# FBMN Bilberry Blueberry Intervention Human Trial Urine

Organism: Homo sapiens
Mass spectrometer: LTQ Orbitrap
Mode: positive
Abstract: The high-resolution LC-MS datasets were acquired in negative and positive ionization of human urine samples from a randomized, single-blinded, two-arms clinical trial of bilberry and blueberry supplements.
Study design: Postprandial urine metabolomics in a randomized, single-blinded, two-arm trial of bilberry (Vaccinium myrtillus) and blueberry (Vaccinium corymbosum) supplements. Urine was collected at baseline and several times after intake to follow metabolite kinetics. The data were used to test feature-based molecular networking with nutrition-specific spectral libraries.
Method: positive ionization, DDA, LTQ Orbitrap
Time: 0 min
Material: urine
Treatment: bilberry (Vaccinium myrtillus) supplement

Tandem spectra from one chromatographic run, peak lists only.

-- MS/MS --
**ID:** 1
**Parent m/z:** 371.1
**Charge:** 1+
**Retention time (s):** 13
# Product m/z;Height
355.1;100
343.3;14
341.2;40
283.7;31
262.8;15
239.6;11
200.6;18
199.7;15
191.8;23
191.6;16
143.0;15
128.3;12
120.2;15
92.0;10
91.9;10
91.9;13
91.8;16
91.8;17

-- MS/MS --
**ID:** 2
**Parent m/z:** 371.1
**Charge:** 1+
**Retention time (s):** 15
# Product m/z;Height
355.1;100
343.3;16
341.2;42
316.8;11
283.7;26
262.9;15
200.6;16
191.8;19
191.6;15
143.0;15
128.3;12
128.3;15
120.2;17
91.9;10
91.9;15
91.9;16
91.9;11
91.8;16

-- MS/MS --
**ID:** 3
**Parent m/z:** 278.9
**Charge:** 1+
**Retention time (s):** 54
# Product m/z;Height
260.9;6
180.9;100
164.9;60
158.9;13

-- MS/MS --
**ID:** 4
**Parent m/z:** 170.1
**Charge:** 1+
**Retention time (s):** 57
# Product m/z;Height
127.1;18
125.1;100
124.1;15
114.1;31
112.9;90
112.1;22
110.1;28
100.1;47
85.3;8
69.0;7
69.0;7
69.0;6
53.8;7
53.8;8
53.8;13
53.7;13
53.7;18
53.7;10

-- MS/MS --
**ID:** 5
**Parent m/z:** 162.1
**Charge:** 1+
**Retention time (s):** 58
# Product m/z;Height
103.0;100
102.1;26
85.0;11
60.1;57

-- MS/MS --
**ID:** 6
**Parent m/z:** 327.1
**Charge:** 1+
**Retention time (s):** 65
# Product m/z;Height
309.1;22
283.7;21
251.0;45
239.8;9
198.0;22
192.0;12
191.7;12
191.0;41
180.0;11
175.0;12
170.0;28
158.9;100
152.0;17
128.3;11
120.3;10
91.9;10
91.9;9
85.3;14

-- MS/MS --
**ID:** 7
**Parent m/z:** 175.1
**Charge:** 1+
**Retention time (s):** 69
# Product m/z;Height
157.1;23
130.1;55
129.1;27
112.1;100
85.3;31
70.1;28
69.0;23
69.0;24
69.0;29
69.0;20
69.0;33
69.0;23
53.8;27
53.7;34
53.7;51
53.7;45
53.7;45
53.7;46

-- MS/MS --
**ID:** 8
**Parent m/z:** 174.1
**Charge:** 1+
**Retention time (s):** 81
# Product m/z;Height
156.1;6
143.1;52
125.1;10
104.1;100
91.9;7
88.1;6
87.0;65
86.1;10
85.3;7
71.1;19
69.1;6
69.0;7
69.0;9
57.0;39
53.7;9
53.7;9
53.7;13
53.7;9

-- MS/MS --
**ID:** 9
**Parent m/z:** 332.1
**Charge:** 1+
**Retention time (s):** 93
# Product m/z;Height
314.1;100
283.7;10
262.9;4
200.6;4
192.0;6
191.8;5
191.7;6
191.0;21
128.3;5
92.0;5
91.9;6
91.9;5
91.8;7
85.3;10

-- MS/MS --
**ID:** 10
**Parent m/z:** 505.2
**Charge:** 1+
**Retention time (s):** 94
# Product m/z;Height
474.9;5
467.3;16
343.3;8
341.2;22
285.1;100
283.7;16
221.1;12
203.1;11
200.6;7
199.7;6
192.0;6
191.8;6
191.7;8
191.6;6
153.0;37
143.2;6
128.4;6
128.3;8

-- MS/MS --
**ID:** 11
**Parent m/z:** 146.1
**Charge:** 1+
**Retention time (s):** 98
# Product m/z;Height
143.2;10
129.1;11
128.1;40
91.9;10
91.8;12
86.1;100
85.3;12
69.1;10
69.0;17
69.0;10
69.0;13
69.0;14
69.0;10
53.8;14
53.7;21
53.7;18
53.7;34
53.7;19

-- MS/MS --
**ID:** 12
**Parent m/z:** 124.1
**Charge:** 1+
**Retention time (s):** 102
# Product m/z;Height
96.0;100
92.0;11
92.0;13
92.0;11
91.9;31
85.3;24
70.9;8
69.1;13
69.1;19
69.0;38
69.0;23
69.0;11
66.9;7
53.8;23
53.8;23
53.8;47
53.7;45
51.9;9

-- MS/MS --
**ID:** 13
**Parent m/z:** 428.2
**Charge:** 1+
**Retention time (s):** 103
# Product m/z;Height
410.2;10
343.3;15
341.2;45
316.8;9
283.7;33
262.9;13
207.7;13
200.6;18
199.7;10
192.0;14
191.9;13
191.8;13
191.8;13
169.1;100
143.2;9
128.4;14
128.3;17
120.3;15

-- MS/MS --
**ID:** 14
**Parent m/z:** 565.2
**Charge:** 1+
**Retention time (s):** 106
# Product m/z;Height
474.9;6
467.3;15
362.2;9
343.3;5
341.2;20
283.7;15
283.1;100
262.9;7
239.8;4
200.6;7
199.7;4
191.9;7
191.8;7
191.8;7
191.8;7
191.7;5
191.7;7
151.1;29

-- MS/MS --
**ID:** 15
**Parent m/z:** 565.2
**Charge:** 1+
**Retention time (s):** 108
# Product m/z;Height
474.9;9
467.3;22
362.2;9
343.3;12
341.2;20
341.2;23
283.7;24
283.1;100
262.9;13
239.8;12
200.6;12
199.7;8
192.0;18
191.9;13
191.8;10
191.8;13
191.7;12
151.1;26

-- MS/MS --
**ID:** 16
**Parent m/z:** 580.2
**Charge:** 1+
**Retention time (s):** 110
# Product m/z;Height
572.7;23
474.9;15
467.3;31
434.2;100
343.3;18
341.2;50
298.1;12
283.7;37
262.8;13
239.8;13
207.7;13
200.6;20
191.9;13
191.9;13
191.8;15
191.7;15
191.7;13
168.2;12

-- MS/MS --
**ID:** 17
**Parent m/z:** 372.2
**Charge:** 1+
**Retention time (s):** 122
# Product m/z;Height
356.1;12
353.3;6
343.3;6
341.2;18
283.7;11
270.5;6
262.8;5
200.6;7
196.1;100
191.7;6
191.7;5
128.4;5
128.3;5
120.2;5
92.0;5
92.0;4
91.9;6
91.9;6

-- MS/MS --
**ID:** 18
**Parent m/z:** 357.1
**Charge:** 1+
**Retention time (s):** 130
# Product m/z;Height
343.3;6
341.2;23
339.1;100
283.7;18
262.9;5
239.8;5
200.6;10
192.0;9
191.8;10
181.1;31
143.2;6
128.4;6
92.0;6
91.9;9
91.9;7
91.9;5
91.9;6
85.3;11

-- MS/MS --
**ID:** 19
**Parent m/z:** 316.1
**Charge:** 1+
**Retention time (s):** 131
# Product m/z;Height
283.7;42
262.9;16
239.8;18
204.1;24
203.0;18
200.6;22
192.0;27
191.8;17
191.8;20
191.7;19
185.1;100
153.0;22
143.2;20
120.3;22
92.0;18
91.9;22
91.9;20
85.3;25

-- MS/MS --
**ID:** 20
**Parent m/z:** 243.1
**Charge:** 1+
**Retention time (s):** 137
# Product m/z;Height
225.0;17
213.0;100
200.6;13
197.2;49
192.0;17
191.8;15
180.1;93
156.1;61
91.9;13
91.9;13
91.9;11
91.9;10
85.3;12
69.1;10
69.1;14
69.1;15
69.0;16
69.0;15

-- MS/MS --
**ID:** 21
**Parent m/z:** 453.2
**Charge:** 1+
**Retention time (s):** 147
# Product m/z;Height
353.6;12
343.3;6
341.2;22
283.7;17
262.9;6
259.1;6
227.1;100
213.9;6
209.1;10
207.7;7
200.6;7
191.8;5
191.8;9
191.8;8
173.2;9
143.2;7
128.5;6
128.4;7

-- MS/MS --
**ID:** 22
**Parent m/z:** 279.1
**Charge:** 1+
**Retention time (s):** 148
# Product m/z;Height
239.8;13
200.6;16
192.0;13
191.8;14
143.2;15
132.1;100
128.4;15
120.1;17
91.9;14
91.9;13
91.9;22
85.3;22
69.1;13
69.1;17
69.0;21
69.0;19
69.0;23
69.0;17

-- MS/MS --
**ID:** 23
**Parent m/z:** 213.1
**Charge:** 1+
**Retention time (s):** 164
# Product m/z;Height
191.9;12
191.8;11
185.1;100
91.9;15
91.9;16
85.3;20
69.1;11
69.1;22
69.0;18
69.0;23
69.0;16
69.0;12
53.8;22
53.8;30
53.8;27
53.7;45
53.7;25
53.7;25

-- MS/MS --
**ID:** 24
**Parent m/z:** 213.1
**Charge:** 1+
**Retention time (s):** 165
# Product m/z;Height
191.9;13
185.1;100
143.2;14
91.9;14
91.9;17
85.3;18
70.9;10
69.1;11
69.1;8
69.0;17
69.0;21
69.0;27
53.8;31
53.7;25
53.7;33
53.7;45
53.7;28

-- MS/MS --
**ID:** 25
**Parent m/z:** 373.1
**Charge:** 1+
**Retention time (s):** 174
# Product m/z;Height
357.1;8
355.1;100
343.3;6
341.2;20
293.1;7
283.7;12
262.8;7
207.7;5
200.6;5
197.1;13
192.0;6
191.9;6
191.7;5
128.4;6
128.3;5
92.0;7
91.9;6
91.9;11

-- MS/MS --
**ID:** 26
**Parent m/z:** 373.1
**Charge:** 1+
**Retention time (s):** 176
# Product m/z;Height
357.1;8
355.1;100
343.3;5
341.2;17
293.1;8
283.7;11
262.9;4
200.6;6
197.1;11
191.9;6
191.8;6
191.7;5
143.0;5
128.4;5
128.4;8
92.0;6
91.9;7
91.9;6

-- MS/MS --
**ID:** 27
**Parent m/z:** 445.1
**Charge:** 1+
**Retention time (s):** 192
# Product m/z;Height
429.1;100
427.2;13
341.2;43
317.1;10
283.7;32
262.9;9
239.6;15
200.6;18
199.7;10
192.0;15
191.9;13
191.8;15
191.7;13
143.0;16
128.5;11
128.5;10
128.4;13
120.2;16

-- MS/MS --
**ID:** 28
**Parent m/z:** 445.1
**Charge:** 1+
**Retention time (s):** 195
# Product m/z;Height
429.1;73
427.2;100
353.2;8
343.3;8
341.2;27
323.2;41
283.7;21
239.5;8
207.7;8
200.6;10
192.0;8
191.9;8
191.9;8
191.8;8
143.0;12
128.5;8
128.4;10
120.2;8

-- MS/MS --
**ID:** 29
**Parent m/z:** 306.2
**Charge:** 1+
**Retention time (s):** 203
# Product m/z;Height
288.2;77
283.7;30
270.1;45
262.9;11
239.5;11
200.6;13
191.9;12
191.8;17
175.1;100
147.1;37
143.0;14
132.1;15
128.4;11
120.2;12
92.0;11
91.9;16
91.9;18
85.3;15

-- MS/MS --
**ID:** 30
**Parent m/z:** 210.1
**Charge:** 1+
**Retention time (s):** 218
# Product m/z;Height
193.1;46
192.1;100
191.8;7
191.1;26
143.0;7
91.9;7
85.3;9
69.1;5
69.1;7
69.0;9
69.0;8
69.0;11
69.0;6
53.8;10
53.7;20
53.7;16
53.7;15
53.7;14
